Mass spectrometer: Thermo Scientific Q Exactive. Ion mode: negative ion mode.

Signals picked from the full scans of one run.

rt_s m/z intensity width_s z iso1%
257 248.034 9.6e4 6 - -
257 167.035 9.5e4 17 - -
257 198.040 9.3e4 4 - -
257 192.030 9.2e4 9 - -
257 122.025 8.4e4 12 - -
257 96.970 8.3e4 7 - -
257 200.056 8.1e4 7 - -
257 206.082 8.1e4 4 - -
257 127.076 7.6e4 10 - -
257 176.035 7.0e4 10 - -
257 187.097 6.9e4 7 - -
257 139.015 6.8e4 14 - -
257 178.051 6.7e4 10 - -
257 264.087 6.5e4 9 - -
257 201.113 6.1e4 7 - -
257 117.055 5.9e4 12 - -
257 111.020 5.8e4 111 - -
257 170.082 5.6e4 12 - -
257 139.076 5.5e4 23 - -
257 189.030 5.2e4 14 - -
257 128.035 5.2e4 85 - -
257 191.046 5.2e4 6 - -
257 112.040 4.7e4 62 - -
257 206.046 4.7e4 6 - -
257 211.134 4.6e4 19 - -
257 159.066 4.5e4 23 - -
257 194.046 4.4e4 7 - -
257 142.051 4.4e4 10 - -
257 113.061 4.2e4 10 - -
257 134.025 4.1e4 29 - -
257 183.102 4.1e4 12 - -
259 156.030 4.5e5 6 - -
259 87.045 4.4e5 121 - -
259 279.098 4.4e5 6 - -
259 154.051 4.3e5 6 - -
259 267.090 4.1e5 7 - -
259 85.029 3.3e5 10 - -
259 98.025 3.3e5 100 - -
259 140.035 3.2e5 6 - -
259 196.061 2.9e5 6 - -
259 170.046 2.6e5 6 - -
259 124.040 2.4e5 6 - -
259 373.115 1.9e5 6 - -
259 215.015 1.6e5 12 - -
259 134.894 1.2e5 9 - -
259 150.056 1.1e5 9 - -
259 261.034 9.8e4 6 - -
259 125.035 8.4e4 9 - -
259 126.019 7.4e4 10 - -
259 113.035 6.6e4 13 - -
259 136.863 6.5e4 9 - -
259 217.012 6.5e4 7 - -
259 186.067 5.2e4 7 - -
260 184.051 3.2e5 10 - -
260 146.908 3.1e5 63 - -
260 165.078 2.4e5 6 - -
260 148.906 1.3e5 7 - -
260 263.115 1.3e5 7 - -
260 94.030 7.1e4 115 - -
260 297.134 4.0e4 7 - -
262 892.605 9.8e4 9 1 67
262 894.585 9.2e4 9 1 60
263 870.586 3.4e5 10 1 50
263 868.606 3.4e5 10 1 54
263 255.089 5.4e4 6 - -
265 866.554 1.2e5 7 1 45
265 864.575 1.0e5 9 1 60
265 279.092 6.6e4 12 - -
265 102.038 5.3e4 120 - -
265 342.079 4.7e4 12 - -
265 188.905 4.4e4 60 - -
266 840.575 3.4e5 7 1 50
266 842.555 3.1e5 7 1 46
266 96.009 1.5e5 107 - -
266 147.946 1.4e5 16 - -
266 287.078 8.1e4 7 - -
266 306.103 7.5e4 12 - -
266 212.068 7.3e4 75 - -
266 232.924 6.2e4 63 - -
266 369.098 4.7e4 10 - -
267 219.175 2.7e5 155 - -
267 100.022 4.8e4 101 - -
267 197.093 4.3e4 62 - -
267 97.040 4.0e4 112 - -
267 121.004 4.0e4 186 - -
269 844.606 1.6e5 10 1 41
269 846.586 1.4e5 10 1 49
269 251.097 8.0e4 7 - -
269 168.056 7.8e4 22 - -
269 281.107 4.6e4 9 - -
270 187.051 2.5e5 12 1 9
270 295.086 5.3e4 9 - -
270 172.061 4.7e4 7 - -
272 106.041 1.1e5 6 - -
273 181.062 3.8e5 9 1 8
273 816.575 2.1e5 9 1 45
273 818.554 1.9e5 9 1 46
273 166.983 1.1e5 57 - -
273 100.985 5.7e4 51 - -
273 135.031 4.5e4 47 - -
